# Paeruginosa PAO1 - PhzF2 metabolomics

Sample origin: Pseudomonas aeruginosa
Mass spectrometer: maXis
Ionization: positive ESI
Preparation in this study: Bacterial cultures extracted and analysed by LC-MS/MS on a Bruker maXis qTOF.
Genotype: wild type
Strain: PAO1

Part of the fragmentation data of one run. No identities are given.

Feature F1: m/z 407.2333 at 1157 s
128.107 = 1.00, 230.137 = 0.20, 174.112 = 0.19, 164.104 = 0.14, 287.197 = 0.13, 323.194 = 0.08, 288.199 = 0.08, 144.068 = 0.07, 197.101 = 0.07, 232.066 = 0.07, 237.085 = 0.07, 205.015 = 0.07, 311.195 = 0.07, 100.109 = 0.06

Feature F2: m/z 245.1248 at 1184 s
120.081 = 1.00, 154.073 = 0.60, 98.061 = 0.26, 121.084 = 0.17, 103.053 = 0.16, 217.131 = 0.14, 153.063 = 0.13, 155.078 = 0.13, 172.112 = 0.13, 126.074 = 0.12, 112.028 = 0.10, 105.074 = 0.09, 110.060 = 0.09, 187.016 = 0.09

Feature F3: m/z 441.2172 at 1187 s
128.107 = 1.00, 129.111 = 0.22, 321.182 = 0.19, 208.094 = 0.17, 166.084 = 0.15, 279.168 = 0.14, 230.143 = 0.11, 357.185 = 0.11, 120.082 = 0.10, 284.072 = 0.09, 162.090 = 0.08, 212.130 = 0.07, 203.155 = 0.06, 100.113 = 0.06

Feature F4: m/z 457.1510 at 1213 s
365.116 = 1.00, 120.080 = 0.92, 383.116 = 0.74, 140.072 = 0.66, 103.055 = 0.63, 210.089 = 0.61, 304.049 = 0.55, 318.090 = 0.55, 396.096 = 0.55, 397.312 = 0.55, 175.012 = 0.53, 232.115 = 0.53, 421.175 = 0.53, 101.022 = 0.50

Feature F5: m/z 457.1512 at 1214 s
383.123 = 1.00, 439.146 = 0.87, 365.119 = 0.80, 342.104 = 0.52, 148.040 = 0.44, 129.101 = 0.43, 217.115 = 0.43, 339.126 = 0.41, 184.110 = 0.39, 103.041 = 0.37, 229.098 = 0.37, 421.138 = 0.37, 120.078 = 0.35, 170.091 = 0.35

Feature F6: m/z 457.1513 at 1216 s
457.157 = 1.00, 365.107 = 0.29, 383.123 = 0.10, 174.016 = 0.08, 321.087 = 0.07, 162.093 = 0.07, 179.059 = 0.07, 132.048 = 0.07, 192.103 = 0.06, 264.170 = 0.06, 422.135 = 0.06, 133.108 = 0.06, 150.087 = 0.06, 165.061 = 0.06

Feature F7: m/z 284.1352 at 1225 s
130.065 = 1.00, 159.093 = 0.13, 103.053 = 0.12, 132.079 = 0.12, 170.056 = 0.10, 125.071 = 0.10, 181.077 = 0.07, 193.102 = 0.06, 131.067 = 0.06, 154.084 = 0.06, 206.813 = 0.06, 153.064 = 0.05, 123.115 = 0.05, 155.087 = 0.05

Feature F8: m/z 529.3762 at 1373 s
140.144 = 1.00, 482.382 = 0.77, 342.265 = 0.63, 529.383 = 0.54, 123.116 = 0.40, 343.266 = 0.24, 141.146 = 0.15, 156.145 = 0.15, 199.161 = 0.13, 483.387 = 0.12, 484.375 = 0.12, 125.119 = 0.11, 301.157 = 0.09, 344.266 = 0.09

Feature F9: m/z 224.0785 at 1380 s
179.061 = 1.00, 180.066 = 0.26, 181.076 = 0.23, 152.049 = 0.13, 224.081 = 0.12, 207.055 = 0.11, 197.072 = 0.10, 196.086 = 0.09, 198.077 = 0.07, 208.055 = 0.07, 182.081 = 0.06, 68.041 = 0.05, 116.971 = 0.05, 143.081 = 0.05

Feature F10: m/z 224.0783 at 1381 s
179.060 = 1.00, 207.054 = 0.13, 180.065 = 0.13, 197.072 = 0.10, 152.050 = 0.09, 224.079 = 0.09, 181.075 = 0.09, 196.086 = 0.06, 170.060 = 0.06, 208.060 = 0.05, 171.053 = 0.05, 182.077 = 0.05, 208.983 = 0.03, 128.056 = 0.03

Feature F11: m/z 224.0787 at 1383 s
179.061 = 1.00, 181.074 = 0.29, 180.063 = 0.21, 207.055 = 0.14, 153.043 = 0.09, 171.053 = 0.08, 182.078 = 0.06, 197.073 = 0.06, 152.048 = 0.05, 198.077 = 0.05, 153.955 = 0.03, 183.090 = 0.03, 127.893 = 0.03, 212.062 = 0.03

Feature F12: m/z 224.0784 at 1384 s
179.061 = 1.00, 181.077 = 0.30, 180.063 = 0.19, 207.055 = 0.19, 196.088 = 0.10, 197.074 = 0.09, 153.049 = 0.08, 152.051 = 0.08, 224.081 = 0.05, 171.054 = 0.03, 182.080 = 0.03, 156.978 = 0.03, 170.062 = 0.03, 169.076 = 0.02

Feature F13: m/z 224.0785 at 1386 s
179.061 = 1.00, 180.064 = 0.28, 181.075 = 0.13, 197.070 = 0.12, 207.056 = 0.11, 152.049 = 0.06, 170.058 = 0.04, 153.046 = 0.04, 128.050 = 0.04, 196.088 = 0.03, 126.968 = 0.03, 136.112 = 0.03, 154.059 = 0.03, 136.051 = 0.02

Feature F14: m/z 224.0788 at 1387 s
179.060 = 1.00, 207.055 = 0.17, 196.088 = 0.15, 180.064 = 0.15, 181.077 = 0.15, 153.044 = 0.08, 152.049 = 0.08, 197.074 = 0.07, 224.081 = 0.05, 170.060 = 0.03, 208.058 = 0.03, 121.078 = 0.03, 142.063 = 0.03, 154.065 = 0.03

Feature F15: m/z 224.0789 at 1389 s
179.060 = 1.00, 180.065 = 0.22, 207.052 = 0.20, 196.092 = 0.17, 181.073 = 0.16, 197.073 = 0.15, 209.023 = 0.09, 116.970 = 0.08, 182.077 = 0.07, 190.994 = 0.07, 152.055 = 0.06, 171.055 = 0.06, 224.077 = 0.05

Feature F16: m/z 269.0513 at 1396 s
179.061 = 1.00, 223.049 = 0.36, 180.063 = 0.17, 224.052 = 0.15, 194.045 = 0.14, 145.012 = 0.12, 251.046 = 0.12, 133.974 = 0.11, 98.976 = 0.10, 109.075 = 0.09, 198.074 = 0.09, 226.035 = 0.08, 152.046 = 0.08, 184.064 = 0.08

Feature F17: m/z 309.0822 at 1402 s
263.082 = 1.00, 206.082 = 0.24, 264.083 = 0.23, 235.089 = 0.17, 208.076 = 0.16, 180.080 = 0.14, 205.075 = 0.09, 217.079 = 0.08, 254.046 = 0.08, 195.055 = 0.08, 207.089 = 0.07, 118.067 = 0.07, 234.075 = 0.07, 204.890 = 0.06

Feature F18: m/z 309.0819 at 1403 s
263.081 = 1.00, 206.082 = 0.27, 264.084 = 0.20, 207.090 = 0.16, 234.079 = 0.16, 217.079 = 0.11, 180.083 = 0.10, 281.096 = 0.10, 235.091 = 0.08, 233.069 = 0.08, 234.054 = 0.07, 245.072 = 0.07, 232.053 = 0.07, 195.061 = 0.06

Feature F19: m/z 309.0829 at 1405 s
263.081 = 1.00, 206.083 = 0.34, 264.084 = 0.33, 207.089 = 0.28, 235.093 = 0.24, 233.068 = 0.14, 236.083 = 0.12, 204.067 = 0.11, 208.096 = 0.11, 221.076 = 0.11, 245.080 = 0.10, 180.081 = 0.10, 205.080 = 0.10, 216.073 = 0.09

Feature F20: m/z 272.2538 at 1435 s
100.076 = 1.00, 101.081 = 0.18, 254.245 = 0.13, 102.081 = 0.09, 133.066 = 0.06, 100.105 = 0.06, 159.068 = 0.06, 177.082 = 0.06, 210.035 = 0.06, 158.060 = 0.05, 160.069 = 0.05, 171.012 = 0.05, 116.997 = 0.05, 149.070 = 0.05

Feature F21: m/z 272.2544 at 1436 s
100.076 = 1.00, 159.068 = 0.27, 101.079 = 0.23, 254.248 = 0.20, 186.055 = 0.16, 201.083 = 0.11, 255.254 = 0.09, 149.070 = 0.08, 228.143 = 0.07, 198.217 = 0.06, 123.086 = 0.06, 210.045 = 0.06, 112.086 = 0.06, 117.995 = 0.06

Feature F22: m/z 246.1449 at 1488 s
159.068 = 1.00, 186.090 = 0.47, 172.077 = 0.44, 160.070 = 0.19, 158.067 = 0.15, 162.056 = 0.15, 106.040 = 0.12, 200.102 = 0.12, 176.073 = 0.11, 188.070 = 0.10, 116.051 = 0.10, 103.057 = 0.09, 175.062 = 0.09, 173.075 = 0.09

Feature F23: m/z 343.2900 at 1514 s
240.232 = 1.00, 183.174 = 0.16, 241.236 = 0.16, 184.177 = 0.07, 123.120 = 0.06, 242.230 = 0.05, 186.052 = 0.05, 98.976 = 0.05, 109.097 = 0.05, 111.049 = 0.05, 179.957 = 0.05, 95.085 = 0.04, 105.033 = 0.04, 131.065 = 0.04

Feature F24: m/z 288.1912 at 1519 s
159.068 = 1.00, 270.185 = 0.67, 160.074 = 0.47, 172.076 = 0.28, 173.085 = 0.23, 271.185 = 0.23, 185.080 = 0.14, 199.101 = 0.14, 186.090 = 0.13, 198.089 = 0.11, 212.102 = 0.10, 188.100 = 0.09, 187.095 = 0.08, 161.082 = 0.08

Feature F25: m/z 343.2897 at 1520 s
240.232 = 1.00, 241.235 = 0.21, 183.174 = 0.13, 109.103 = 0.10, 242.242 = 0.07, 165.162 = 0.06, 95.087 = 0.03, 147.047 = 0.03, 166.947 = 0.03, 176.945 = 0.03, 119.047 = 0.03, 138.980 = 0.03, 251.927 = 0.03, 132.943 = 0.03

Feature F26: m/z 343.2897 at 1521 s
240.233 = 1.00, 241.236 = 0.36, 183.173 = 0.24, 114.110 = 0.06, 193.096 = 0.06, 184.901 = 0.05, 229.020 = 0.05, 115.112 = 0.05, 270.957 = 0.05, 132.939 = 0.04

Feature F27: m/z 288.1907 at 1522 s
159.068 = 1.00, 270.185 = 0.91, 271.192 = 0.42, 160.077 = 0.37, 173.081 = 0.27, 172.077 = 0.26, 186.093 = 0.23, 199.096 = 0.17, 185.083 = 0.15, 184.073 = 0.14, 127.064 = 0.10, 168.082 = 0.09, 133.990 = 0.09, 245.078 = 0.08

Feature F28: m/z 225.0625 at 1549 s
179.060 = 1.00, 207.058 = 0.13, 180.064 = 0.13, 152.050 = 0.10, 197.074 = 0.08, 208.059 = 0.06, 181.075 = 0.05, 128.048 = 0.04, 116.970 = 0.04, 149.926 = 0.02, 100.974 = 0.02, 170.063 = 0.02, 100.113 = 0.02, 155.013 = 0.02

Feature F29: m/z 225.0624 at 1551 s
179.061 = 1.00, 207.055 = 0.17, 180.064 = 0.12, 197.072 = 0.08, 152.051 = 0.07, 153.045 = 0.05, 225.065 = 0.05, 198.078 = 0.03, 208.057 = 0.02

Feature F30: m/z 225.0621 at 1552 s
179.061 = 1.00, 180.065 = 0.17, 207.057 = 0.16, 197.071 = 0.09, 152.049 = 0.06, 171.055 = 0.04, 153.044 = 0.03, 170.062 = 0.03, 225.066 = 0.03, 125.039 = 0.02, 198.076 = 0.02

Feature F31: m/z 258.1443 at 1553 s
159.069 = 1.00, 175.063 = 0.79, 184.076 = 0.70, 228.085 = 0.66, 198.090 = 0.60, 162.055 = 0.53, 174.084 = 0.53, 212.106 = 0.51, 174.053 = 0.50, 158.062 = 0.47, 256.303 = 0.47, 160.077 = 0.46, 183.072 = 0.46, 144.046 = 0.44

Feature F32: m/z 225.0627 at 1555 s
179.061 = 1.00, 180.064 = 0.15, 207.056 = 0.13, 152.050 = 0.05, 197.071 = 0.04, 153.046 = 0.03, 171.056 = 0.03, 170.060 = 0.03

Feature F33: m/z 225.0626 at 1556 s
179.061 = 1.00, 180.063 = 0.16, 207.055 = 0.12, 197.071 = 0.07, 153.045 = 0.04, 225.066 = 0.04, 171.056 = 0.04, 152.049 = 0.04, 208.058 = 0.03

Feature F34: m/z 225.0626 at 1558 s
179.061 = 1.00, 180.064 = 0.14, 207.056 = 0.12, 152.049 = 0.08, 197.071 = 0.05, 225.066 = 0.03, 171.057 = 0.03, 153.047 = 0.02

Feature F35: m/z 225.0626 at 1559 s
179.061 = 1.00, 207.056 = 0.12, 180.064 = 0.11, 197.071 = 0.04, 152.050 = 0.04, 171.056 = 0.03, 153.046 = 0.03

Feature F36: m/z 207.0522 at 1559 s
179.061 = 1.00, 152.050 = 0.51, 153.046 = 0.17, 128.051 = 0.17, 170.061 = 0.17, 125.041 = 0.12, 180.061 = 0.11, 171.057 = 0.09, 197.071 = 0.09, 181.058 = 0.07, 144.046 = 0.06, 118.967 = 0.06, 95.069 = 0.06, 131.051 = 0.06

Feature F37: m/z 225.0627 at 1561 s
179.061 = 1.00, 180.063 = 0.14, 207.056 = 0.13, 197.072 = 0.05, 152.049 = 0.05, 153.045 = 0.03, 171.055 = 0.02, 170.060 = 0.02

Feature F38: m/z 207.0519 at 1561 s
179.061 = 1.00, 152.050 = 0.46, 153.045 = 0.25, 171.058 = 0.20, 180.065 = 0.17, 170.058 = 0.14, 128.051 = 0.11, 130.042 = 0.10, 197.066 = 0.10, 99.022 = 0.09, 181.058 = 0.08, 178.222 = 0.07, 151.114 = 0.06, 198.102 = 0.05

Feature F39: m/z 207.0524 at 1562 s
179.060 = 1.00, 152.051 = 0.30, 153.045 = 0.19, 180.061 = 0.15, 170.062 = 0.11, 129.048 = 0.11, 197.069 = 0.09, 128.049 = 0.06, 151.044 = 0.06, 125.041 = 0.06, 130.038 = 0.06, 126.042 = 0.06, 154.051 = 0.05, 102.036 = 0.04

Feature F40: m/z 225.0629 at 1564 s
179.061 = 1.00, 207.056 = 0.12, 180.064 = 0.12, 197.071 = 0.04, 152.050 = 0.04, 153.046 = 0.02

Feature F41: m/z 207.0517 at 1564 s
179.061 = 1.00, 153.046 = 0.33, 170.060 = 0.31, 152.050 = 0.30, 180.063 = 0.16, 171.055 = 0.15, 197.073 = 0.14, 102.034 = 0.11, 128.050 = 0.10, 129.044 = 0.10, 126.044 = 0.08, 178.052 = 0.07, 195.060 = 0.07, 127.053 = 0.07

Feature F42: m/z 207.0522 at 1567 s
179.060 = 1.00, 152.050 = 0.34, 153.044 = 0.15, 180.063 = 0.13, 125.038 = 0.10, 128.051 = 0.09, 171.056 = 0.08, 129.044 = 0.08, 102.033 = 0.08, 170.060 = 0.07, 130.039 = 0.06, 197.068 = 0.05, 151.043 = 0.03, 147.067 = 0.03

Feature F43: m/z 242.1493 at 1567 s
184.076 = 1.00, 185.082 = 0.70, 168.080 = 0.50, 159.070 = 0.33, 172.078 = 0.23, 186.090 = 0.20, 198.090 = 0.13, 160.069 = 0.12, 158.061 = 0.11, 173.086 = 0.09, 199.095 = 0.09, 154.061 = 0.06, 187.094 = 0.06, 215.130 = 0.06

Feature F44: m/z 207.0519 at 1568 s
179.060 = 1.00, 152.049 = 0.40, 153.045 = 0.27, 180.060 = 0.24, 170.059 = 0.22, 171.056 = 0.19, 128.052 = 0.13, 125.039 = 0.12, 130.041 = 0.11, 129.046 = 0.09, 197.069 = 0.07, 154.045 = 0.07, 178.056 = 0.07, 181.061 = 0.05

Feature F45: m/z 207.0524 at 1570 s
179.061 = 1.00, 152.050 = 0.36, 180.059 = 0.16, 171.056 = 0.13, 153.046 = 0.12, 170.061 = 0.10, 129.046 = 0.08, 125.038 = 0.08, 128.049 = 0.07, 130.040 = 0.05, 102.034 = 0.05, 197.072 = 0.04, 154.047 = 0.03, 178.053 = 0.03

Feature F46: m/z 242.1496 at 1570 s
184.076 = 1.00, 159.068 = 0.70, 185.082 = 0.65, 172.076 = 0.25, 186.091 = 0.17, 198.090 = 0.16, 168.081 = 0.13, 160.071 = 0.09, 120.045 = 0.05, 158.055 = 0.04, 187.120 = 0.03, 130.065 = 0.03, 156.084 = 0.03, 167.078 = 0.03

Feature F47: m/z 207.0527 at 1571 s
179.060 = 1.00, 152.050 = 0.28, 180.061 = 0.23, 171.056 = 0.18, 170.062 = 0.17, 153.046 = 0.14, 125.039 = 0.08, 130.039 = 0.06, 128.051 = 0.05, 102.035 = 0.04, 197.075 = 0.03, 131.042 = 0.03, 154.045 = 0.03, 120.045 = 0.03

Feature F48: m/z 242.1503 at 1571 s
159.068 = 1.00, 184.076 = 0.92, 185.082 = 0.43, 172.076 = 0.28, 242.153 = 0.27, 160.073 = 0.11, 186.089 = 0.11, 198.091 = 0.09, 168.079 = 0.08, 145.052 = 0.06, 173.083 = 0.06, 170.055 = 0.04, 199.096 = 0.03, 130.067 = 0.03

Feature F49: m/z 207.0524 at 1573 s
179.060 = 1.00, 152.050 = 0.34, 180.062 = 0.16, 153.046 = 0.15, 170.059 = 0.13, 171.056 = 0.13, 125.038 = 0.09, 128.050 = 0.07, 130.039 = 0.07, 129.045 = 0.06, 154.043 = 0.04, 102.035 = 0.03, 178.051 = 0.03, 197.072 = 0.03

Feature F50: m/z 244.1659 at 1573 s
159.068 = 1.00, 244.169 = 0.81, 172.076 = 0.31, 184.076 = 0.28, 185.082 = 0.13, 160.073 = 0.11, 173.081 = 0.08, 186.091 = 0.05, 242.153 = 0.04, 158.061 = 0.03, 146.059 = 0.03, 168.081 = 0.02, 198.097 = 0.02, 130.065 = 0.02

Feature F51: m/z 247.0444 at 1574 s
245.173 = 1.00, 160.071 = 0.88, 159.067 = 0.83, 173.079 = 0.40, 172.075 = 0.29, 174.087 = 0.18, 161.073 = 0.14, 100.970 = 0.09, 200.113 = 0.08, 202.118 = 0.08, 158.062 = 0.08, 244.174 = 0.08, 119.069 = 0.07, 145.077 = 0.06

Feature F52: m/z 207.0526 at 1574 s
179.061 = 1.00, 152.050 = 0.39, 153.045 = 0.21, 180.062 = 0.21, 171.055 = 0.11, 170.060 = 0.11, 130.040 = 0.11, 125.038 = 0.07, 128.049 = 0.07, 102.033 = 0.06, 146.061 = 0.05, 129.046 = 0.04, 181.066 = 0.04, 120.045 = 0.04

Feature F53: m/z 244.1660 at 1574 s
159.068 = 1.00, 172.076 = 0.27, 160.073 = 0.18, 173.082 = 0.09, 184.076 = 0.07, 130.066 = 0.05, 186.091 = 0.03, 185.083 = 0.03, 146.061 = 0.02, 158.061 = 0.02

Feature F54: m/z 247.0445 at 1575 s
245.174 = 1.00, 160.072 = 0.94, 159.068 = 0.72, 173.080 = 0.21, 172.075 = 0.17, 244.171 = 0.15, 161.075 = 0.09, 131.067 = 0.08, 174.089 = 0.07, 132.075 = 0.06, 130.065 = 0.06, 158.060 = 0.05, 187.096 = 0.05, 146.058 = 0.04

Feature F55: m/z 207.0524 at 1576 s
179.060 = 1.00, 152.049 = 0.40, 171.056 = 0.18, 180.063 = 0.18, 153.047 = 0.17, 170.059 = 0.12, 128.050 = 0.10, 125.041 = 0.09, 130.039 = 0.07, 154.044 = 0.06, 102.034 = 0.04, 131.043 = 0.04, 129.045 = 0.04, 151.041 = 0.03

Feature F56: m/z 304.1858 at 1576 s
286.179 = 1.00, 198.091 = 0.60, 160.074 = 0.48, 162.056 = 0.47, 159.068 = 0.44, 130.064 = 0.26, 184.075 = 0.23, 240.136 = 0.20, 185.085 = 0.19, 176.072 = 0.18, 158.060 = 0.18, 120.047 = 0.17, 172.077 = 0.17, 287.182 = 0.17

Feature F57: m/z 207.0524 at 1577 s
179.060 = 1.00, 152.051 = 0.29, 180.062 = 0.13, 170.059 = 0.12, 171.056 = 0.12, 130.042 = 0.10, 153.047 = 0.09, 102.033 = 0.08, 129.045 = 0.07, 125.037 = 0.05, 155.064 = 0.05, 197.075 = 0.04, 172.059 = 0.04, 128.050 = 0.04

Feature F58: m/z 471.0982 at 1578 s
247.048 = 1.00, 244.170 = 0.17, 248.051 = 0.10, 194.939 = 0.04, 249.066 = 0.04, 269.031 = 0.04, 212.960 = 0.04, 156.127 = 0.03, 158.969 = 0.03, 178.940 = 0.03, 245.171 = 0.03, 148.929 = 0.03

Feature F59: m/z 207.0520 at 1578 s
179.061 = 1.00, 152.050 = 0.32, 170.063 = 0.19, 180.063 = 0.15, 153.046 = 0.15, 129.044 = 0.12, 171.056 = 0.11, 128.049 = 0.08, 102.032 = 0.06, 141.046 = 0.06, 197.074 = 0.06, 126.029 = 0.05, 181.062 = 0.05, 120.045 = 0.05

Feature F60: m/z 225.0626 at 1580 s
179.061 = 1.00, 180.064 = 0.15, 207.057 = 0.13, 197.072 = 0.07, 152.050 = 0.04, 153.046 = 0.03, 170.061 = 0.03, 225.064 = 0.03, 171.058 = 0.02, 208.058 = 0.02

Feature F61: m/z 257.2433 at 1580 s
159.068 = 1.00, 186.093 = 0.38, 172.075 = 0.28, 162.056 = 0.25, 175.066 = 0.12, 158.060 = 0.09, 173.083 = 0.07, 130.063 = 0.06, 183.070 = 0.06, 176.071 = 0.06, 200.106 = 0.05, 198.094 = 0.04, 199.097 = 0.04, 116.049 = 0.03

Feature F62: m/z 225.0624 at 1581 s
179.061 = 1.00, 180.064 = 0.14, 207.055 = 0.13, 152.050 = 0.10, 197.071 = 0.09, 171.055 = 0.05, 153.045 = 0.04, 208.057 = 0.04, 225.066 = 0.04, 181.074 = 0.03, 128.050 = 0.02

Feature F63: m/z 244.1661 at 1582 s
159.069 = 1.00, 172.076 = 0.27, 160.073 = 0.14, 173.081 = 0.07

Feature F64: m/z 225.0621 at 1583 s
179.061 = 1.00, 207.054 = 0.14, 180.063 = 0.12, 152.049 = 0.12, 197.073 = 0.08, 171.057 = 0.04, 181.055 = 0.04, 208.051 = 0.03, 128.054 = 0.03, 170.057 = 0.03, 182.079 = 0.02, 95.089 = 0.02, 152.992 = 0.02, 210.943 = 0.02

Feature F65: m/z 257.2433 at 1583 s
159.068 = 1.00, 186.092 = 0.34, 172.077 = 0.21, 162.056 = 0.21, 158.060 = 0.12, 175.062 = 0.09, 144.045 = 0.06, 214.125 = 0.05, 130.064 = 0.04, 173.085 = 0.04, 120.045 = 0.04, 116.048 = 0.03

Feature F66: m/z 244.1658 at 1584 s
159.068 = 1.00, 172.076 = 0.33, 160.072 = 0.12, 173.083 = 0.07, 130.065 = 0.04

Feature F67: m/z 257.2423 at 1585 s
159.069 = 1.00, 186.092 = 0.36, 172.076 = 0.27, 162.055 = 0.23, 158.061 = 0.09, 144.046 = 0.06, 214.124 = 0.05, 175.064 = 0.05, 176.071 = 0.04, 200.108 = 0.04, 173.084 = 0.03, 130.065 = 0.03, 116.050 = 0.03

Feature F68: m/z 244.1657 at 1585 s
159.069 = 1.00, 172.075 = 0.48, 160.072 = 0.21, 173.081 = 0.12, 130.066 = 0.06, 120.048 = 0.05, 146.057 = 0.05, 158.062 = 0.04, 186.091 = 0.04, 188.109 = 0.04, 174.092 = 0.04, 207.133 = 0.03, 194.104 = 0.03, 145.050 = 0.02

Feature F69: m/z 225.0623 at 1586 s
179.060 = 1.00, 152.050 = 0.26, 180.064 = 0.23, 207.056 = 0.20, 181.072 = 0.13, 197.074 = 0.12, 198.074 = 0.09, 118.946 = 0.06, 177.006 = 0.06, 162.030 = 0.05, 171.054 = 0.05, 179.099 = 0.05, 144.078 = 0.05, 172.060 = 0.05

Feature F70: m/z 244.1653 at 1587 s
159.069 = 1.00, 244.169 = 0.91, 172.076 = 0.43, 173.082 = 0.28, 160.073 = 0.21, 198.099 = 0.09, 185.145 = 0.08, 116.967 = 0.08, 130.068 = 0.08, 145.050 = 0.08, 161.077 = 0.08, 92.006 = 0.07, 100.970 = 0.07, 158.058 = 0.07

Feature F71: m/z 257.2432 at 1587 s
159.069 = 1.00, 186.092 = 0.29, 172.077 = 0.22, 162.056 = 0.19, 158.061 = 0.08, 144.045 = 0.05, 214.123 = 0.05, 175.064 = 0.04, 200.108 = 0.04, 176.071 = 0.03, 173.084 = 0.03, 130.066 = 0.02, 120.045 = 0.02

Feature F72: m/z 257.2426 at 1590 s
159.069 = 1.00, 186.092 = 0.32, 172.076 = 0.26, 162.055 = 0.22, 158.060 = 0.10, 144.044 = 0.07, 175.063 = 0.07, 214.122 = 0.05, 200.107 = 0.05, 130.065 = 0.04, 173.084 = 0.03, 120.045 = 0.03

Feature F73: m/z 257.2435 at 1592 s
159.068 = 1.00, 186.091 = 0.28, 162.056 = 0.22, 172.076 = 0.22, 158.061 = 0.10, 130.065 = 0.09, 175.062 = 0.09, 116.049 = 0.04, 214.122 = 0.04, 144.045 = 0.04, 200.107 = 0.04, 242.155 = 0.04, 176.072 = 0.03, 120.045 = 0.03

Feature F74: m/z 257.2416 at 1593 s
159.068 = 1.00, 186.092 = 0.35, 172.075 = 0.31, 162.056 = 0.30, 144.045 = 0.10, 175.064 = 0.10, 158.060 = 0.09, 173.084 = 0.08, 116.051 = 0.08, 130.067 = 0.06, 214.122 = 0.06, 200.109 = 0.05, 176.069 = 0.05, 120.045 = 0.04

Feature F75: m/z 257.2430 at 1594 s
159.068 = 1.00, 186.092 = 0.48, 172.076 = 0.30, 162.056 = 0.30, 242.152 = 0.14, 130.065 = 0.12, 141.074 = 0.12, 175.061 = 0.10, 173.083 = 0.10, 120.045 = 0.09, 200.110 = 0.09, 176.070 = 0.08, 105.053 = 0.08, 170.003 = 0.08

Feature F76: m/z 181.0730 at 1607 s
181.076 = 1.00, 179.059 = 0.12, 151.119 = 0.07, 154.065 = 0.07, 127.064 = 0.06, 128.055 = 0.05, 153.048 = 0.05, 155.061 = 0.05, 125.035 = 0.05, 156.064 = 0.05, 129.044 = 0.04

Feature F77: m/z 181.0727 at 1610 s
181.076 = 1.00, 154.065 = 0.18, 179.064 = 0.09, 102.036 = 0.08, 129.044 = 0.08, 119.076 = 0.07, 146.070 = 0.06, 99.884 = 0.05, 127.053 = 0.05, 128.049 = 0.05, 157.194 = 0.05, 126.044 = 0.05, 145.066 = 0.05

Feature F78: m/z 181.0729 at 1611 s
104.051 = 1.00, 154.067 = 0.82, 179.060 = 0.73, 129.045 = 0.54, 128.046 = 0.43, 155.065 = 0.32, 142.050 = 0.25

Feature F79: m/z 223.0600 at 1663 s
209.012 = 1.00, 191.002 = 0.42, 178.964 = 0.22, 207.033 = 0.22, 210.013 = 0.22, 192.004 = 0.19, 194.992 = 0.15, 179.062 = 0.13, 208.031 = 0.13, 133.014 = 0.13, 131.049 = 0.11, 189.021 = 0.11, 82.912 = 0.10, 151.028 = 0.10

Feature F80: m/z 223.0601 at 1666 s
209.012 = 1.00, 191.000 = 0.79, 207.033 = 0.43, 210.010 = 0.15, 115.004 = 0.13, 133.014 = 0.13, 169.037 = 0.12, 179.063 = 0.12, 193.000 = 0.11, 192.001 = 0.11, 189.024 = 0.09, 208.034 = 0.09, 97.970 = 0.09, 211.012 = 0.09

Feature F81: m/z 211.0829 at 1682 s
169.077 = 1.00, 193.077 = 0.63, 167.063 = 0.31, 115.053 = 0.21, 168.066 = 0.16, 140.049 = 0.13, 192.071 = 0.13, 194.080 = 0.13, 170.081 = 0.10, 166.064 = 0.09, 139.055 = 0.08, 153.026 = 0.05, 140.074 = 0.05, 51.910 = 0.04

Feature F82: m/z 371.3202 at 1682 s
268.264 = 1.00, 269.266 = 0.23, 211.207 = 0.16, 268.312 = 0.06, 109.105 = 0.05, 212.210 = 0.05, 268.902 = 0.05, 95.088 = 0.05, 95.065 = 0.04, 125.131 = 0.04, 283.263 = 0.04, 180.101 = 0.04, 111.038 = 0.04, 137.132 = 0.04

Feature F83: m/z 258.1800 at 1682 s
159.069 = 1.00, 172.074 = 0.75, 184.077 = 0.36, 160.072 = 0.26, 185.083 = 0.19, 168.080 = 0.13, 186.088 = 0.13, 256.169 = 0.12, 143.093 = 0.10, 156.074 = 0.09, 166.980 = 0.08, 132.080 = 0.08, 174.087 = 0.08, 182.954 = 0.08

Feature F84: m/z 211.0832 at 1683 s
169.076 = 1.00, 193.077 = 0.86, 167.061 = 0.32, 211.087 = 0.31, 170.082 = 0.20, 166.065 = 0.19, 194.081 = 0.15, 115.053 = 0.15, 192.068 = 0.13, 185.071 = 0.12, 168.067 = 0.11, 140.051 = 0.09, 139.058 = 0.07, 155.063 = 0.05

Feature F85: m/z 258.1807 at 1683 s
159.068 = 1.00, 172.075 = 0.23, 175.059 = 0.14, 185.083 = 0.12, 158.062 = 0.11, 173.082 = 0.10, 256.169 = 0.09, 186.091 = 0.07, 107.971 = 0.06, 109.102 = 0.06, 174.076 = 0.06, 160.071 = 0.05, 175.101 = 0.05, 133.050 = 0.05

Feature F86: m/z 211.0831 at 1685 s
169.077 = 1.00, 193.077 = 0.87, 167.061 = 0.22, 140.050 = 0.18, 168.067 = 0.13, 142.066 = 0.12, 194.081 = 0.12, 192.068 = 0.12, 115.053 = 0.11, 170.079 = 0.09, 185.069 = 0.06, 141.053 = 0.06, 166.062 = 0.06, 143.065 = 0.06

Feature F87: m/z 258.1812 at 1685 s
159.068 = 1.00, 172.076 = 0.44, 173.082 = 0.14, 160.078 = 0.12, 146.059 = 0.08, 185.086 = 0.06, 186.089 = 0.05, 120.045 = 0.05, 145.048 = 0.05, 256.169 = 0.04, 131.069 = 0.04, 184.075 = 0.04, 212.885 = 0.04, 130.070 = 0.03

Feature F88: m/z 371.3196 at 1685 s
268.263 = 1.00, 269.267 = 0.24, 211.202 = 0.14, 268.309 = 0.06, 182.973 = 0.06, 317.243 = 0.06, 109.102 = 0.05, 123.119 = 0.05, 273.175 = 0.05, 270.280 = 0.04

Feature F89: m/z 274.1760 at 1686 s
159.068 = 1.00, 162.056 = 0.41, 172.075 = 0.30, 186.091 = 0.26, 160.071 = 0.19, 175.061 = 0.17, 173.084 = 0.16, 214.122 = 0.14, 158.062 = 0.10, 176.072 = 0.08, 188.070 = 0.07, 228.138 = 0.07, 130.066 = 0.07, 116.045 = 0.06

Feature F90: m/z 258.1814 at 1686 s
159.068 = 1.00, 172.077 = 0.37, 173.081 = 0.18, 160.072 = 0.16, 146.060 = 0.08, 186.090 = 0.08, 174.088 = 0.06, 175.063 = 0.06, 184.078 = 0.05, 176.940 = 0.05, 131.075 = 0.05, 149.051 = 0.05, 208.891 = 0.05, 121.043 = 0.05

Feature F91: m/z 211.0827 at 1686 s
169.078 = 1.00, 193.077 = 0.56, 115.054 = 0.19, 167.061 = 0.15, 140.049 = 0.12, 185.071 = 0.11, 192.066 = 0.10, 166.066 = 0.09, 170.082 = 0.09, 116.059 = 0.08, 168.068 = 0.08, 160.908 = 0.06, 194.080 = 0.03
